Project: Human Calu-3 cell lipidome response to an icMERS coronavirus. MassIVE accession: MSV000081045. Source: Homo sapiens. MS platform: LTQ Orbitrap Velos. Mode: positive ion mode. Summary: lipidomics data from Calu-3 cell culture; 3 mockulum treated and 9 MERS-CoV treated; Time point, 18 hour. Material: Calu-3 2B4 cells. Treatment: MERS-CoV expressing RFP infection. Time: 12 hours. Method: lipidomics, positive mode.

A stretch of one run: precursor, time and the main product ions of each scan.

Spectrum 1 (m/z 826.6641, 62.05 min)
184.0148  43
184.9986  7
186.0190  3
221.9707  3
627.6411  21
683.7371  2
684.8403  7
685.7302  100
686.4930  2
725.6369  5
767.6710  6
783.6520  3

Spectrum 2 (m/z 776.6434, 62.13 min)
184.0085  100
184.9816  21
185.9615  5
652.6707  15

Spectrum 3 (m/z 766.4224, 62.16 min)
184.0001  13
294.3374  2
322.3954  3
378.3821  3
400.2889  2
406.3787  5
428.4028  3
603.7552  3
619.8640  3
625.6459  14
641.7440  6
642.7481  4
643.7531  4
668.5568  8
706.7065  2
707.6391  57
723.6473  100
748.8691  3

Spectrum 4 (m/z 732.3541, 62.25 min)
183.9984  100
339.3064  3
340.4170  6
365.3241  3
392.3770  10
393.3143  11
394.3335  6
591.6245  16
607.6948  2
634.6351  2
672.0679  2
676.3336  3
713.6600  10
714.7466  11

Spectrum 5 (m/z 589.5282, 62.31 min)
135.0193  3
149.0946  2
197.1820  2
207.1456  4
239.2133  3
247.0807  3
253.2545  3
263.1151  2
279.3068  7
289.2802  4
307.3181  34
319.2321  3
337.3253  2
395.2884  2
449.5156  3
483.4638  5
501.3014  2
505.5428  2
515.4792  5
519.5261  3
529.6107  7
530.5065  3
531.5479  11
539.8479  3
543.4888  4
546.1919  2
547.4071  3
548.2534  4
553.6519  13
554.6105  2
561.3940  6
571.5930  100
572.5948  25
573.5292  3
580.7104  2

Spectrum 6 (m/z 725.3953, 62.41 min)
333.3351  26
340.0212  24
350.1185  2
351.3491  100
361.4001  3
364.3860  5
601.7652  2
666.5682  5
681.5735  5
706.8900  3
707.7932  12
708.4384  35

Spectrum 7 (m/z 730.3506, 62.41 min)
184.0735  6
265.2532  2
294.3152  4
339.2894  100
364.2613  3
367.3209  20
392.2923  16
730.3524  11

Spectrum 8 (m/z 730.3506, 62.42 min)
339.3181  22
364.2963  15
367.3526  6
392.3260  100
712.6707  14

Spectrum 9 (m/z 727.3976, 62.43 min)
180.1661  5
308.2866  24
309.3481  5
320.3060  5
335.3422  8
340.0258  7
341.0372  8
342.1042  29
351.3709  100
352.4135  40
353.3974  90
358.4303  5
364.3071  39
365.3188  14
366.4312  6
399.3236  7
439.4277  5
453.5159  14
467.2485  5
474.1862  6
482.5139  5
539.1334  7
565.7042  5
602.7720  9
607.3351  8
608.5297  6
615.4698  5
667.5395  19
668.5740  74
669.6304  17
681.7891  5
684.5945  23
691.8054  7
708.3522  6
709.6777  92
710.4027  68

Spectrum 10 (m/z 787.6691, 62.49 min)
183.9747  100
184.9671  5
646.8269  3
663.6168  12
664.6474  2
689.7011  8
727.6669  2
769.7590  11

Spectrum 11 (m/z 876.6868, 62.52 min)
184.0733  63
876.6898  100

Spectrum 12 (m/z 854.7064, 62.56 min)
120.9658  4
146.9812  4
162.9557  3
164.0083  6
184.0732  100
185.0769  7
186.0781  5
207.9976  4
222.0138  5
633.5763  3
655.5675  3
670.6124  6
671.6136  55
713.5855  6
737.5448  8
794.6047  3
795.6072  35
811.5545  6

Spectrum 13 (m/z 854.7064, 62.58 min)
184.0480  8
492.4071  2
655.6649  22
669.8626  4
671.7115  5
674.8128  5
692.7662  2
713.6222  11
731.7960  2
753.6750  3
769.8045  3
794.8576  9
795.7241  100
796.8568  15
811.6526  18
836.7936  18
837.7414  5

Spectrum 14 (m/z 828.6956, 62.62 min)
184.0007  100
185.0616  14
186.0693  3
629.6257  19
648.8013  6
666.7767  2
685.7443  3
686.7935  3
687.7536  34
769.7574  6
770.7710  2
785.6721  22
810.7707  40
811.4525  3

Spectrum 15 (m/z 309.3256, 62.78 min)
309.2692  1
309.3266  100

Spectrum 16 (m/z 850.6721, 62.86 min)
184.0735  13
850.6740  100

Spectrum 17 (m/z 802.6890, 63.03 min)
124.9376  2
124.9998  8
167.9798  8
184.0733  100
185.0769  12
185.9901  3
759.5273  6

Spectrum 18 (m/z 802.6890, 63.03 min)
183.9980  100
185.0177  12
661.8406  4
759.7210  7
783.8129  5
784.7878  11

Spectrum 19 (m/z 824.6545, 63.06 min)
183.9730  47
641.6638  5
683.6445  54
764.6460  19
765.6574  100

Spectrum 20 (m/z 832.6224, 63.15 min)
184.0026  25
185.0622  3
385.3015  26
446.4489  2
448.4128  100
633.7345  2
691.7160  4
773.7714  2
788.8152  3
789.7046  11
813.8550  3
814.7399  19

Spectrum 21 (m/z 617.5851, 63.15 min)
91.0539  5
93.0695  24
95.0852  69
97.0646  30
97.1009  33
107.0854  25
109.1010  47
111.0801  5
111.1167  20
119.0852  4
121.1011  48
123.1168  27
125.1322  6
135.1169  39
137.1323  11
149.1325  20
151.1487  6
163.1482  8
165.1644  4
177.1645  5
191.1802  4
250.2533  28
251.2565  8
262.2531  41
263.2564  13
264.2685  8
265.2533  4
279.2683  43
280.2626  8
293.2861  4
307.2992  59
334.3105  12
335.3306  52
351.3372  10
599.5722  14
617.5936  100

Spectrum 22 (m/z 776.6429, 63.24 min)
184.0733  100
185.0768  19
186.0776  7
652.5999  12
733.5140  2
776.6411  24

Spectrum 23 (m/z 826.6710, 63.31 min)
183.9424  100
185.0788  2
221.9640  2
627.6118  20
645.7045  3
646.7917  6
664.7853  3
685.6512  71
725.5506  5
766.7398  6
767.7117  19
808.7889  4

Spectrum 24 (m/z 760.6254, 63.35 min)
183.9857  19
339.2615  2
340.2755  3
364.2700  6
365.2733  6
366.2640  3
368.3042  2
392.3038  6
393.3056  8
394.3131  4
396.3347  2
420.3289  9
421.3214  14
422.3223  7
619.6415  100
741.6814  3
742.6728  7

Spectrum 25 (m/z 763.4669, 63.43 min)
95.0852  3
97.1008  3
109.1009  2
124.9995  2
149.0449  3
184.0733  100
185.0769  14
186.0778  3
281.0504  2
283.0480  3
322.0141  6

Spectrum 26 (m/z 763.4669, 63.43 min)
183.9940  67
185.0168  9
186.1259  3
281.1325  7
282.0767  9
283.0229  14
284.0161  9
285.0891  3
299.0880  3
301.0359  3
322.0245  23
343.0785  3
389.4106  42
407.4140  100
430.1012  3
431.1642  6
432.1367  8
433.1650  5
434.1554  4
495.4832  3
505.1664  7
506.1602  14
507.1661  11
508.1345  11
578.6300  3
617.7144  5
619.7652  3
620.7076  12
621.6944  40
622.6767  21
639.7771  5
643.7330  5
665.6456  12
744.9432  5
745.8368  9
746.5037  20

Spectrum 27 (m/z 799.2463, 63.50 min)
183.9550  79
185.0766  3
421.3676  2
591.7202  3
616.7459  2
618.7719  3
657.6949  14
658.6774  7
738.5961  13
739.5844  100
740.6108  19
741.5909  3
755.0054  4
755.6473  9
756.5731  4
763.9243  2
780.8272  10
781.7106  9
782.6825  3

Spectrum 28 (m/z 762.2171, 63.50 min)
184.0193  45
184.9952  6
267.1177  2
281.0488  18
282.0159  12
283.0117  21
284.0188  7
285.0087  5
299.0515  5
301.0258  5
341.1059  3
342.1188  2
343.1011  5
345.0731  3
355.2264  2
356.2224  3
357.1095  5
417.0757  3
421.3923  3
422.4067  3
429.1179  3
430.1758  6
431.1094  16
432.1827  6
433.2257  9
503.1103  3
504.2019  8
505.1710  23
506.2148  16
507.1607  24
619.8453  11
620.6938  100
621.6550  20
743.7828  3
745.0582  4

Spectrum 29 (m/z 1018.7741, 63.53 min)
409.4316  14
410.4213  14
428.2399  13
496.7481  21
535.6452  22
555.5179  14
676.8311  45
694.9709  11
736.7808  9
808.9171  15
817.8323  10
830.7893  11
837.9544  14
838.6904  11
842.5947  8
856.8769  77
862.6855  8
865.0940  11
869.8496  14
878.7726  19
931.4913  13
945.0344  9
956.9409  13
958.9501  20
959.8853  16
961.1452  10
962.8343  12
969.9236  17
974.8545  8
982.9775  13
984.6190  13
1000.0761  15
1000.8867  100
1001.8436  9
1007.0565  23
1010.6026  11

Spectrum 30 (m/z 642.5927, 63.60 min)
165.8228  7
167.1253  8
227.8930  7
229.2339  7
248.2337  7
264.2679  28
267.8709  7
272.1648  8
278.2854  29
292.3007  20
337.1487  7
383.3178  10
385.4045  8
589.5035  7
597.3503  7
624.6200  100

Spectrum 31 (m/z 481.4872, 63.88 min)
388.4781  4
405.4924  2
406.4639  16
407.4775  4
408.4811  3
426.5009  100
427.4660  19

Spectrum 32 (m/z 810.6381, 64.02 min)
183.9981  3
337.2668  9
390.3038  3
392.3150  27
418.2970  4
419.3705  12
420.3592  5
421.3562  2
446.3745  7
448.3970  6
449.3952  7
450.3871  4
472.3846  10
474.4275  68
627.6077  8
630.6805  9
648.6009  6
669.6613  100
750.6540  11
751.6260  69
766.6569  5
767.6689  3
792.7130  15

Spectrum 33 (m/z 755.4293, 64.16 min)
179.1731  2
249.1674  2
265.2934  3
267.3221  3
294.3621  3
340.0679  22
341.0908  12
342.0414  27
361.3577  51
363.4337  28
364.3838  5
379.3209  100
380.4066  64
381.4155  84
392.3345  10
393.3089  4
453.4907  2
571.6259  2
572.6554  2
591.5766  2
613.7528  5
614.7036  4
642.6289  4
695.5908  12
696.5710  9
710.7015  4
711.6702  9
712.8438  2
736.4705  7
737.8865  42
738.5385  57

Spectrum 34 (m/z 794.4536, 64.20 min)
95.0852  2
120.9661  6
124.9999  2
146.9818  14
164.0084  9
184.0733  100
185.0770  3
264.2693  2
307.2993  4
589.5555  4
611.5399  3
631.6082  3
653.5886  3
670.6143  2
735.5293  11
751.5599  9

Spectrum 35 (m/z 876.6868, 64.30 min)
184.0061  50
526.4014  2
691.7630  3
734.7565  20
735.7465  100
815.7613  2
816.7194  15
817.7461  10
832.6880  21
833.6988  13

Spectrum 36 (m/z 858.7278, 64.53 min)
184.0430  21
385.3659  5
474.4380  31
479.8373  3
483.3336  3
496.3680  7
659.5712  8
673.7221  9
674.5464  2
678.8531  5
695.7217  2
696.8470  3
717.7490  27
735.6795  9
771.6805  5
798.8554  5
799.7402  9
800.7447  4
815.6167  100
816.6136  6
840.0317  6
840.8118  26
841.7899  3
849.4351  2

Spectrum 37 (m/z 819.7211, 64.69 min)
183.9713  100
184.9585  28
185.9811  10
634.6909  4
760.6071  3
801.7269  14

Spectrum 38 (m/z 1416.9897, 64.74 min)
574.4723  15
592.5905  23
613.6007  18
639.3525  13
708.8051  21
829.7952  14
839.4188  38
863.9449  15
869.6366  34
873.7896  20
891.0229  14
896.1648  21
963.9110  12
972.0823  15
1075.9841  16
1099.1194  26
1135.8701  22
1159.5789  15
1227.0955  14
1262.5648  18
1272.2980  15
1304.8417  25
1326.3844  21
1337.1565  16
1339.2452  17
1340.7972  13
1356.2649  61
1357.5063  15
1358.2209  16
1359.5880  26
1369.5619  14
1374.1562  12
1381.6721  20
1385.8834  14
1399.5748  100
1400.3456  15

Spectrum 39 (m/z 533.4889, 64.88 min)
93.9149  3
95.0856  6
109.1009  5
111.1175  4
123.1170  6
128.8317  3
132.9837  4
151.9123  4
297.7400  3
393.1602  4
533.4911  100

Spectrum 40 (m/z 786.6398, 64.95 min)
184.0002  7
294.2863  3
313.3433  4
364.2621  15
367.3395  6
392.2936  100
395.3668  33
420.3607  22
423.3978  8
446.4001  2
448.3636  3
474.3940  33
645.6749  5
768.6956  19
